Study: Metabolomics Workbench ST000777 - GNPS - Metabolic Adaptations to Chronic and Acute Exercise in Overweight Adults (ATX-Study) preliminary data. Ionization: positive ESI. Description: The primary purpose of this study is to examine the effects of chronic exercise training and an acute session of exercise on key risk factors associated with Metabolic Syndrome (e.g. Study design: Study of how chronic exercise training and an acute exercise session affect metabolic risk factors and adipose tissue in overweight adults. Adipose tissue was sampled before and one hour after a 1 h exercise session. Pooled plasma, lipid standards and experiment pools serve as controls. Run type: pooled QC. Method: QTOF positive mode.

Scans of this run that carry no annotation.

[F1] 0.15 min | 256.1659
256.170	54
239.147	100
195.911	9
163.072	27
154.975	5
133.085	13
127.085	17
105.036	13
89.061	17
85.042	4

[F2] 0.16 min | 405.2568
405.257	100
345.023	13
300.955	14
282.901	13
256.972	14
256.961	16
238.917	49
222.884	19
194.925	33
152.913	11

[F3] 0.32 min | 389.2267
372.302	10
372.210	21
372.138	100
328.993	34
328.873	14
268.921	39
268.826	13
268.814	9
208.865	67
59.064	6

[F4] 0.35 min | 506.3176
506.314	100
489.299	53
446.217	14
424.221	13
342.026	8
268.999	7
178.011	7
177.042	10
133.086	8
89.060	9

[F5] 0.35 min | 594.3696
577.339	86
534.252	44
512.275	36
512.121	38
508.990	41
433.003	67
344.984	39
284.973	34
269.000	100
133.088	39

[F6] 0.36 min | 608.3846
608.390	100
591.365	13
591.342	9
548.206	10
526.011	15
444.123	9
444.080	11
362.013	10
361.956	11
279.962	8

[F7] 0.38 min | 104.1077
104.104	100
60.081	31
59.076	1
58.065	16

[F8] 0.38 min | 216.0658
216.066	100
198.986	17
181.112	25

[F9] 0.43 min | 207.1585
146.923	30
131.107	88
73.064	100
59.055	33
59.048	5
58.068	14

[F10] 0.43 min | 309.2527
309.253	100
292.231	2
292.201	18
291.233	2
236.166	18
208.163	4
182.129	1
144.925	2
123.118	9
102.132	1

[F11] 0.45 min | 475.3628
475.362	100
409.164	2
376.259	56
302.188	2
293.186	2
292.207	2
100.113	4
89.116	4
88.113	15
88.077	1

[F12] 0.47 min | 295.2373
295.238	100
278.142	5
222.148	20
204.097	6
175.112	3
149.021	11
131.964	5
123.122	14
57.073	5
55.056	3

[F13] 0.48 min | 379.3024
379.304	56
362.241	22
334.220	14
319.079	14
319.033	10
318.992	10
296.156	10
256.964	27
214.954	100
154.932	12

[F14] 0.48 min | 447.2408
447.240	100
430.192	31
430.165	16
388.184	31
105.070	11
60.085	8
60.069	3
59.064	32

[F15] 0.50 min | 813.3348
427.135	100
426.140	44
425.134	33
399.238	1

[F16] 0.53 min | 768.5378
768.536	16
751.509	11
393.286	55
376.259	100

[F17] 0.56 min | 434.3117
434.312	100
417.219	76
389.182	5
283.147	4
136.085	8
135.081	8
121.093	3
120.090	15
119.086	19
59.063	12

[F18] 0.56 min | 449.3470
449.349	100
432.203	3
376.257	14
74.097	6

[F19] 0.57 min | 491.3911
491.397	37
431.140	9
409.163	100
376.265	9
257.161	26
116.142	10

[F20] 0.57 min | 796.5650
796.562	1
421.316	21
410.166	100
409.163	100
407.865	1
376.260	7

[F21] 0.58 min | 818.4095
818.407	41
432.238	49
415.213	100
404.208	18
387.181	27
295.122	2
281.137	5
267.121	2
135.078	3
119.087	10

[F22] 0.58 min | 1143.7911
1143.787	33
768.536	98
751.509	30
393.286	100
376.260	70

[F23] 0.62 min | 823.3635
823.367	21
437.192	100
409.161	24

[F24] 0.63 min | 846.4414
846.440	26
432.238	41
415.212	100
397.199	3
295.115	2
281.142	7
135.080	4
119.086	10

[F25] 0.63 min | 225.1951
225.193	100
197.099	4
100.114	11
61.041	6
55.058	6

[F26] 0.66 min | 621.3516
621.359	5
235.181	100
86.096	1
86.093	3

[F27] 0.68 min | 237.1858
237.187	100
159.031	1
98.979	1
88.105	5
87.101	17
86.097	19
59.071	1
58.067	1

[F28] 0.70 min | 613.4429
613.435	63
553.128	3
509.134	3
379.104	3
238.188	21
237.187	66
236.183	100
235.180	74
87.102	3
86.099	5

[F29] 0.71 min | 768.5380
768.537	30
751.504	11
454.167	1
453.177	1
393.287	56
376.259	100
293.185	1

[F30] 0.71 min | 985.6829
985.678	38
751.399	1
610.431	79
235.180	100

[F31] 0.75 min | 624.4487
624.452	44
607.249	28
589.250	6
485.219	14
437.201	5
390.234	4
389.224	6
249.193	10
236.183	10
235.181	100

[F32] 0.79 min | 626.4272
626.427	33
546.404	7
235.210	2
235.181	100

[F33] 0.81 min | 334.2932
334.295	100
299.216	3
286.272	4
242.249	14
236.185	2
235.180	5
225.059	4
209.024	3
150.067	2
88.075	2

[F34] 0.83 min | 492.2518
492.259	49
475.295	100
473.959	20
419.246	43
393.255	25
100.117	3
88.115	9

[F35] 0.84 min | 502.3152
502.314	100
485.247	3
457.267	3
442.126	3
419.215	4
415.207	1
88.114	26
88.077	2

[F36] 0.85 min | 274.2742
274.275	74
257.145	2
215.146	1
212.236	21
167.994	100
124.021	3
107.048	7
88.115	2
77.042	2

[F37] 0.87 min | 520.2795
88.115	100

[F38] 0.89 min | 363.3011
363.302	100
303.146	36
290.212	22
242.991	15
241.020	28
238.161	2
178.962	2
123.119	5

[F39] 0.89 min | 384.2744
384.277	100
323.991	5
288.935	20
255.121	22
227.135	7
227.126	24
217.980	17
121.069	3

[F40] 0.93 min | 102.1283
102.130	100
74.101	1
67.990	1
60.083	19
60.047	37
58.072	2
57.072	1

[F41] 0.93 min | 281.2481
281.246	100
239.186	5
239.153	33
221.111	16
179.187	9
160.999	27
160.035	13
149.026	9
114.066	8
97.105	21

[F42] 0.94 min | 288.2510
271.195	80
253.219	77
253.183	11
217.185	31
106.087	100
58.071	21

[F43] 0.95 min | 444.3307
444.331	100
427.301	25
315.185	12
279.963	9
175.924	4
133.079	6
102.127	25
100.117	2
57.075	4

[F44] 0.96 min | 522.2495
522.255	100
505.243	10
505.221	78
462.116	5
385.159	3
265.113	2
119.056	4
105.069	21
88.115	3

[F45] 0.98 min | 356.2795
356.282	100
339.252	7
311.170	30
283.172	34
227.129	69
165.087	2
133.089	11
73.027	5

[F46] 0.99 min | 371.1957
268.264	100
59.063	50

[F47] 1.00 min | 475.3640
475.366	100
414.964	27
376.261	62
307.100	5
100.114	16

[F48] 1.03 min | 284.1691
284.165	35
267.178	10
267.142	70
239.146	100
161.077	13
133.089	25
89.063	7
73.028	20

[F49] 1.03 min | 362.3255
362.325	100
345.249	9
345.173	4
302.142	4
300.291	21
241.989	27
241.000	4
227.099	5
165.079	7
164.083	4

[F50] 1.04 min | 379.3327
379.334	100
279.095	13
276.959	9
258.968	31
258.950	17
256.998	29
256.959	25
214.956	57
196.939	29
100.113	16

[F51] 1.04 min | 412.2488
412.248	100
371.153	7
352.183	10
100.112	54
83.083	7

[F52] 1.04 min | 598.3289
598.330	100
538.124	4
538.086	2
511.229	6
88.114	13

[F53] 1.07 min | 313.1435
313.142	65
239.072	12
205.085	38
149.025	100
121.030	6
91.056	85
65.043	7

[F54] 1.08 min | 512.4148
512.414	72
495.372	15
495.218	100
479.348	68
394.156	13
393.141	26
377.148	5
327.202	22
119.088	5
88.111	12

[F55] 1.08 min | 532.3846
532.385	100
515.357	35
403.242	7
321.240	5
277.220	10
221.137	2
209.115	3
147.078	2
133.087	6
121.066	2

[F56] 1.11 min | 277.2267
277.229	100
217.088	3
157.020	36
98.975	22
86.097	26
58.069	1

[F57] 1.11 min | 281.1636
221.097	12
207.095	29
206.088	6
159.031	10
151.029	100
150.024	64
149.022	57
100.980	16
98.976	13
58.081	12

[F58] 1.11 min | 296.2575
296.257	7
279.159	31
254.155	3
223.098	2
205.087	11
167.028	1
149.024	100
121.029	3
57.073	5

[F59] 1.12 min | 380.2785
363.312	7
320.002	5
259.938	6
214.953	6
166.066	5
102.129	100
101.118	5
60.085	7

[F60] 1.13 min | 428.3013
428.304	100
299.157	5
271.165	7
271.149	12
133.084	5
102.126	8
